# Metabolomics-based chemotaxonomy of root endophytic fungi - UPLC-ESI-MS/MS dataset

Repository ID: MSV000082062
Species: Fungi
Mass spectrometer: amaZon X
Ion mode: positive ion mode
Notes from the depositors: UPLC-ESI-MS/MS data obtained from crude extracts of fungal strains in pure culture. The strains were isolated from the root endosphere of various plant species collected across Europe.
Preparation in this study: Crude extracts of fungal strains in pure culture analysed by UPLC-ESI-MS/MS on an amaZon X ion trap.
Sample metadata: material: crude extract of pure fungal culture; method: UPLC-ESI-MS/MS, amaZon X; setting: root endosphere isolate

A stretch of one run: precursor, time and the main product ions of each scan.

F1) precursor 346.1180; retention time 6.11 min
310.166 999
328.183 444
292.198 267
311.198 204
272.185 193
326.154 167
329.149 91
254.125 84
284.180 83
293.150 81
308.161 47
266.181 40
273.133 24
275.156 24
327.143 17
309.198 14
255.118 12
109.147 12
267.226 11
276.151 11
135.095 10

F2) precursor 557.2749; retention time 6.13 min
524.914 999
525.889 833
541.893 780
526.924 545
538.934 344
542.905 289
539.888 155
527.936 119
528.920 98
543.991 60
537.106 51
496.907 51
512.941 47
508.256 42
529.968 40
540.203 40
538.185 37
295.913 35
460.342 35
522.928 32
498.888 29
470.011 26
470.840 26
541.051 26
493.016 25
521.085 23
509.258 22
441.072 21
289.008 20
310.013 20
523.882 19
469.841 19
290.883 18
426.993 18
497.907 18
475.002 17

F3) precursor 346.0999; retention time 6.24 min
310.167 999
328.150 798
326.183 349
327.089 300
292.198 238
272.148 142
311.183 126
254.155 91
308.184 89
329.113 84
309.108 79
284.170 68
275.126 56
293.123 43
282.098 43
298.091 39
255.200 36
291.109 27
273.097 26
283.116 26
223.036 24
266.107 23
267.169 23
224.189 21
300.181 20
298.274 19
183.050 17
225.077 16
301.027 16
109.128 16
241.065 16
299.059 15
236.185 14
187.074 14
257.144 13
309.219 13

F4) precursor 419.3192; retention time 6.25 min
401.056 999
383.057 619
285.062 318
365.026 279
402.073 220
279.062 176
371.038 151
384.068 146
259.013 88
223.017 85
267.054 83
353.144 82
400.091 74
241.062 67
366.109 67
347.065 63
257.036 63
381.016 60
243.027 60
253.128 59
315.154 58
389.152 54
228.983 49
249.011 48
261.016 48
226.059 47
215.010 46
270.073 46
382.763 45
400.285 44
364.110 44
286.035 43
372.065 42
267.964 40
354.121 38
262.041 38

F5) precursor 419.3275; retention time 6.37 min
401.068 999
400.170 951
382.233 857
383.071 833
399.065 713
381.111 341
365.124 337
239.003 247
364.061 223
241.131 209
285.076 197
353.095 183
279.048 181
355.019 175
297.011 134
276.974 127
227.077 121
267.043 110
291.026 102
269.180 98
249.057 97
261.050 94
387.066 92
364.201 88
386.734 88
371.133 86
315.084 84
144.979 83
367.048 81
255.017 78
209.074 78
275.067 75
356.264 75
390.094 74
295.145 74
372.094 71

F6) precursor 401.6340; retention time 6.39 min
239.032 999
383.002 911
365.144 557
290.931 483
225.054 457
385.025 451
252.978 441
350.093 419
223.139 400
368.141 361
386.067 338
387.072 334
236.014 327
235.072 291
338.991 290
172.037 286
241.958 270
263.073 261
268.928 259
369.163 245
289.137 236
257.065 233
289.959 224
303.129 223
381.118 217
260.075 217
270.982 215
345.959 213
222.087 206
216.959 185
294.123 184
367.110 178
156.990 178
286.966 175
355.993 175
273.048 172

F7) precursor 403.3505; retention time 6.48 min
385.035 999
367.074 580
386.105 219
349.108 181
368.076 110
253.081 108
355.053 102
327.088 100
331.065 95
259.048 92
271.015 82
240.986 79
223.026 78
291.008 70
373.066 69
239.020 65
350.150 64
276.997 63
292.970 63
236.983 55
339.025 54
201.071 54
211.001 53
337.107 52
262.109 51
254.039 49
356.035 49
374.109 48
234.952 45
125.013 44
289.075 44
254.985 42
321.186 42
274.967 41
260.022 41
345.013 40

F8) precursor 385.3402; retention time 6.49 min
367.053 999
349.030 366
368.037 312
252.985 264
259.024 249
331.023 238
223.117 204
241.048 185
257.027 181
309.144 179
337.110 121
239.026 120
254.087 118
368.212 114
350.203 111
243.084 109
295.000 96
255.072 94
327.044 88
294.202 87
197.027 81
271.103 76
241.940 73
338.087 69
321.169 67
277.007 65
355.023 65
251.130 65
194.084 61
211.004 59
293.006 57
289.182 57
244.969 55
310.061 55
332.136 53
168.976 52

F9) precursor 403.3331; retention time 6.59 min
385.097 999
367.115 607
349.115 299
386.099 203
355.111 188
241.063 154
309.087 113
327.133 108
368.079 105
383.063 102
223.067 102
331.122 96
253.057 95
271.086 80
337.151 79
384.158 77
373.089 75
257.069 74
239.061 74
259.056 71
277.062 71
339.137 65
345.121 63
235.078 63
291.121 57
255.078 49
237.091 48
251.083 46
249.019 45
243.033 44
261.063 44
357.134 44
217.086 43
279.084 42
307.120 41
325.133 38

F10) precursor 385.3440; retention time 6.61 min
367.105 999
368.064 283
349.104 262
241.000 195
259.069 162
223.047 149
253.092 121
366.121 120
350.111 112
257.054 92
365.104 80
235.067 73
309.070 71
325.100 65
338.169 62
238.997 59
255.053 59
270.980 57
261.040 53
337.099 53
355.202 52
311.169 50
331.133 48
307.155 47
211.053 46
225.076 45
243.077 45
327.089 44
250.997 44
265.055 43
348.121 43
267.050 42
292.991 40
242.114 40
291.074 39
244.993 38

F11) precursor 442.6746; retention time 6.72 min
423.064 999
412.097 946
424.086 830
413.093 460
425.132 418
365.082 283
411.040 233
393.998 206
223.010 191
239.044 185
251.034 180
400.056 167
264.990 158
382.061 157
352.164 157
220.991 151
248.996 145
197.019 140
257.037 140
347.065 130
335.098 129
383.093 126
209.080 123
210.961 123
157.012 122
234.980 116
182.077 112
171.003 111
268.062 110
225.008 109
316.048 102
207.054 99
414.052 98
293.988 96
384.102 95
421.938 94

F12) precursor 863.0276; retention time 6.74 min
441.109 999
442.059 762
443.071 274
444.045 32
830.305 11

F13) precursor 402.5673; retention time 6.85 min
385.080 999
383.071 958
367.111 691
384.068 484
349.066 341
365.034 310
355.103 275
239.038 224
371.079 217
366.172 210
339.170 193
257.027 171
259.049 140
223.066 137
252.928 130
241.037 117
291.083 108
270.996 106
225.020 98
353.092 97
235.067 92
337.104 89
273.064 88
277.114 88
229.042 82
373.122 80
227.104 78
242.992 78
199.003 77
275.016 75
330.981 74
293.119 71
370.057 70
309.145 70
159.075 67
327.127 64

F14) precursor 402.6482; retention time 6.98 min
358.116 999
383.080 764
385.082 674
367.112 379
382.161 376
364.193 343
384.074 286
340.152 260
365.090 240
241.052 172
355.114 161
349.092 144
341.162 135
337.113 111
366.156 107
359.164 103
253.056 92
223.088 90
239.038 89
255.001 89
313.059 86
331.070 86
339.091 79
267.052 78
327.092 76
259.025 68
371.037 66
307.118 63
373.111 63
386.130 62
309.056 59
297.029 58
249.097 57
279.084 55
289.127 52
285.095 52

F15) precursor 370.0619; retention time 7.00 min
352.150 999
353.164 135
350.218 104
310.186 46
334.192 33
351.167 16
340.231 16

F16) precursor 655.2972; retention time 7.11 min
626.970 999
536.920 422
627.973 294
353.874 145
537.904 95
354.857 85
309.900 85
209.055 76
550.982 47
635.299 40
610.924 37
444.970 36
475.040 32
551.880 30
210.110 28
294.834 26
563.956 25
295.904 22
323.799 21
524.918 21
635.961 20
578.984 19
282.827 16
355.947 16
608.028 16
595.929 14
249.864 14
612.038 13
549.826 13
551.169 13
445.777 12
283.944 12
580.019 12
534.901 11
548.987 11
313.872 11

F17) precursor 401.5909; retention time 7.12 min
383.056 999
384.137 403
372.146 389
354.093 289
366.119 243
365.106 214
336.226 121
371.030 104
225.101 98
241.005 94
382.199 88
123.059 85
223.075 84
255.005 84
347.061 74
338.967 70
227.115 70
169.060 68
267.033 67
289.041 65
171.028 64
312.907 54
348.010 51
231.148 51
243.130 50
358.096 50
125.164 48
259.091 45
331.003 44
239.019 43
371.167 43
245.104 42
325.044 42
324.216 42
201.061 41
250.893 39

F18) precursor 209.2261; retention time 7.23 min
180.009 999
166.994 543
181.021 489
152.959 456
104.928 421
139.084 301
149.985 284
190.958 242
106.896 160

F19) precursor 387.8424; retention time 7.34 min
352.155 999
370.149 624
368.139 421
314.138 250
353.122 183
369.205 89
350.165 82
371.174 81
334.154 55
326.258 53
315.111 42
340.212 35
351.150 34
335.152 30
296.111 23
369.740 19
314.858 18
282.140 16
327.157 13
276.213 13
297.125 12

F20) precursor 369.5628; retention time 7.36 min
350.144 999
352.134 924
351.125 310
334.179 160
340.193 139
308.230 60
282.163 51
295.988 39
275.089 37
310.179 29
123.137 26
332.146 25
292.295 20
273.149 18
351.773 17
241.962 17
273.928 16
119.137 13
182.960 13
293.116 11
171.053 10

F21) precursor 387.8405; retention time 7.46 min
352.156 999
370.146 610
368.179 431
314.138 109
342.187 109
369.146 107
353.193 87
326.178 73
350.182 56
334.244 45
371.149 36
282.128 32
343.169 28
315.183 27
275.128 27
351.210 22
367.131 19
296.186 17
324.146 14
284.186 11
310.174 10
297.172 10

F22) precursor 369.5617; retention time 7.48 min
350.154 999
352.146 477
351.137 247
308.141 81
334.155 56
349.120 51
309.093 35
223.046 24
310.203 23
295.105 21
241.035 20
213.038 19
291.196 17
296.081 17
332.128 16
239.092 14
253.193 13
338.203 13
263.039 13
274.964 12
333.038 12
339.158 12
307.127 11
282.123 11
175.039 11
254.072 10

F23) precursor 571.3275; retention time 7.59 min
555.938 999
556.910 395
510.939 344
538.955 210
511.924 93
540.904 88
539.968 63
557.908 45
496.919 25
541.858 25
512.921 25
523.896 18
230.917 18
524.900 15
500.007 14
495.933 12
497.894 12
527.991 11
526.005 11

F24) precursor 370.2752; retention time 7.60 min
352.158 999
353.170 191
310.220 136
311.221 34
350.206 33

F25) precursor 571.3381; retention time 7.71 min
555.935 999
556.930 308
510.919 275
538.907 204
552.990 133
511.948 84
540.888 74
539.911 65
524.932 57
553.960 55
557.963 41
512.958 39
496.883 27
541.893 26
527.945 25
521.890 22
542.993 17
497.922 16
523.969 16
525.955 12
520.934 12
522.929 11

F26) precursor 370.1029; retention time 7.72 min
352.134 999
350.150 967
351.124 741
353.176 202
339.083 139
333.208 105
311.077 98
225.093 89
310.194 83
243.041 76
308.181 71
255.056 66
296.099 66
237.067 65
187.047 64
223.068 60
200.984 55
293.056 55
253.042 52
273.107 51
158.917 46
185.029 42
295.082 40
251.056 38
276.991 38
341.160 37
234.931 35
257.090 34
332.109 33
321.176 32
212.999 31
334.105 30
163.163 29
294.149 28
211.071 27
218.977 24

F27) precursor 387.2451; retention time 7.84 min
367.119 999
368.128 832
370.158 504
369.109 474
350.158 405
351.163 343
352.181 267
273.160 157
349.096 144
241.074 134
332.153 121
255.081 117
237.141 99
293.093 93
312.100 92
223.108 89
333.190 88
355.100 88
253.078 86
339.161 84
324.174 83
342.249 80
225.119 78
239.103 74
259.055 64
309.117 62
314.109 62
227.072 58
201.074 57
271.071 56
185.089 56
295.080 55
337.163 53
331.073 53
327.127 52
243.046 52

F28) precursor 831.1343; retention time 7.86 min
425.112 999
427.094 759
426.086 533
428.100 127
594.920 84
595.959 52
782.466 47
811.177 46
811.449 36
410.093 31
812.364 30
798.396 28
461.036 25
796.191 24
442.968 23
440.958 22
414.124 20
472.952 20
799.219 20
778.710 19
813.148 18
749.680 18
799.459 17
439.996 17
593.929 16
780.413 16
272.967 15
724.035 15
470.928 15
407.071 15
627.661 15
503.930 15
804.226 14
779.840 14
798.179 14
334.995 14

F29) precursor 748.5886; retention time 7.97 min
730.574 999
728.566 440
712.587 309
731.601 272
729.603 192
713.508 77
710.581 55
694.623 40
695.593 32
711.673 31
683.233 30
730.094 29
640.453 29
330.245 28
713.795 27
641.528 26
700.539 26
711.403 26
622.374 24
328.208 23
727.599 22
694.403 22
656.490 22
605.424 20
717.112 18
698.544 16
684.196 16
699.803 14
608.875 14
676.553 14
692.526 14
658.447 13
738.373 13
499.074 13
700.972 13
436.896 12

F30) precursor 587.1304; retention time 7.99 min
554.947 999
330.897 316
555.915 300
526.929 220
302.883 81
527.924 39
331.902 38
558.953 18
284.920 10

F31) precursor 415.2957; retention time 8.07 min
119.058 999
294.953 252
132.993 186
396.976 153
276.921 91
120.076 87
127.005 77
278.995 61
117.108 47
246.948 44
258.926 37
398.013 32
115.046 31
396.176 29
259.904 22
144.963 21
295.938 20
390.022 19
133.986 18
297.897 14
239.084 14
395.440 13
150.990 10

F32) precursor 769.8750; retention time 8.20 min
751.458 999
367.094 814
752.498 302
385.057 225
349.078 160
383.021 141
733.597 121
368.067 95
369.139 92
351.118 86
383.992 79
365.078 79
267.115 74
243.068 72
235.046 70
492.224 67
253.077 67
309.036 67
241.057 65
654.300 64
259.009 63
509.212 62
337.046 58
229.023 57
233.045 54
263.086 54
386.130 53
285.092 52
734.419 49
244.114 49
220.033 44
307.078 44
401.045 42
749.399 41
619.430 40
254.980 39

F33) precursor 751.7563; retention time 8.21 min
733.488 999
367.100 720
349.112 484
734.510 416
715.465 227
331.108 222
218.990 220
238.947 211
385.055 207
383.014 193
241.144 166
473.069 127
211.124 118
384.177 112
369.198 111
349.930 96
249.098 94
351.191 94
368.154 92
721.458 90
260.986 83
464.840 83
309.089 82
589.616 80
347.110 78
364.960 75
529.147 74
273.076 72
257.040 70
269.084 68
625.743 67
222.979 66
252.978 63
418.959 63
332.039 62
255.076 61

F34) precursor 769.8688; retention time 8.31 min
367.087 999
751.475 977
752.506 441
385.150 332
349.066 269
733.480 269
383.019 199
734.452 171
368.081 120
365.056 115
369.122 110
253.004 108
259.041 106
275.085 99
241.008 95
235.011 77
351.071 73
366.130 73
222.991 72
269.076 66
236.982 65
386.114 64
751.955 64
331.223 61
654.402 61
355.088 60
749.002 60
715.460 60
271.048 59
672.137 57
243.075 53
293.042 53
347.046 50
245.055 50
329.111 49
739.500 49

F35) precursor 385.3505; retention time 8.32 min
367.090 999
368.064 407
349.103 234
273.088 171
255.021 166
241.042 147
253.050 145
211.060 126
257.067 112
327.048 111
309.024 110
235.009 105
259.063 104
223.071 90
271.052 79
350.154 78
339.150 74
243.052 71
295.039 69
267.056 67
249.033 66
275.029 66
293.067 65
159.037 64
265.118 64
225.001 63
237.064 63
355.069 59
226.993 58
337.048 57
239.042 55
231.105 54
291.070 53
279.078 46
221.098 46
197.051 45

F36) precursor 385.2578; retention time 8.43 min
367.098 999
349.079 205
368.089 150
241.045 140
253.080 117
255.076 112
223.055 105
271.081 103
258.997 91
366.118 89
365.066 88
239.060 88
311.048 85
243.079 84
225.141 78
337.089 76
355.069 70
273.041 68
257.080 64
293.088 63
309.057 63
267.091 60
159.090 60
235.048 51
237.049 50
265.098 48
201.047 47
295.039 46
339.086 46
331.064 44
187.095 43
183.049 43
269.041 42
327.021 42
281.093 41
279.062 40

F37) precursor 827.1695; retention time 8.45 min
437.019 999
438.008 897
425.078 537
423.072 273
439.008 241
422.073 107
421.055 106
808.419 102
807.325 101
410.113 85
424.053 78
777.321 75
470.979 66
806.304 65
807.832 65
808.197 60
456.003 58
809.078 53
411.180 52
778.540 51
469.821 46
795.076 42
408.018 38
487.199 36
796.286 33
789.423 33
365.105 32
779.364 32
776.362 31
490.769 29
459.898 28
781.244 27
453.972 27
393.905 26
426.100 26
599.102 26

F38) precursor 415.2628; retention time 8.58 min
119.056 999
294.917 337
133.029 189
276.930 184
246.952 123
279.006 114
397.086 113
396.172 89
120.028 77
397.956 57
150.975 54
126.957 52
115.049 51
353.163 48
246.719 41
258.899 40
398.315 37
395.061 36
295.872 35
361.074 32
249.991 29
251.112 28
134.025 23
280.987 23
217.150 22
297.116 21
341.033 20
279.942 19
318.803 19
380.042 18
352.428 17
256.116 16
223.053 16
187.021 15
229.178 15
247.905 15

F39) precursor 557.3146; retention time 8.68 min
538.992 999
524.978 431
525.971 410
539.926 326
526.979 105
513.009 78
540.980 57
510.979 34
514.051 24
497.053 12
524.058 12

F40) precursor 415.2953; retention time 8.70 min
119.073 999
294.991 190
132.997 187
396.985 139
398.149 138
396.084 117
278.937 115
312.106 113
246.920 107
276.900 98
120.055 82
294.741 73
395.116 69
127.020 64
251.041 61
379.184 46
115.084 45
151.042 41
338.221 39
322.920 37
197.009 34
259.021 34
350.072 33
279.843 32
145.015 32
378.136 32
258.850 31
348.304 31
209.069 30
367.175 29
216.997 29
234.826 29
397.141 28
381.012 26
355.066 24
380.305 24
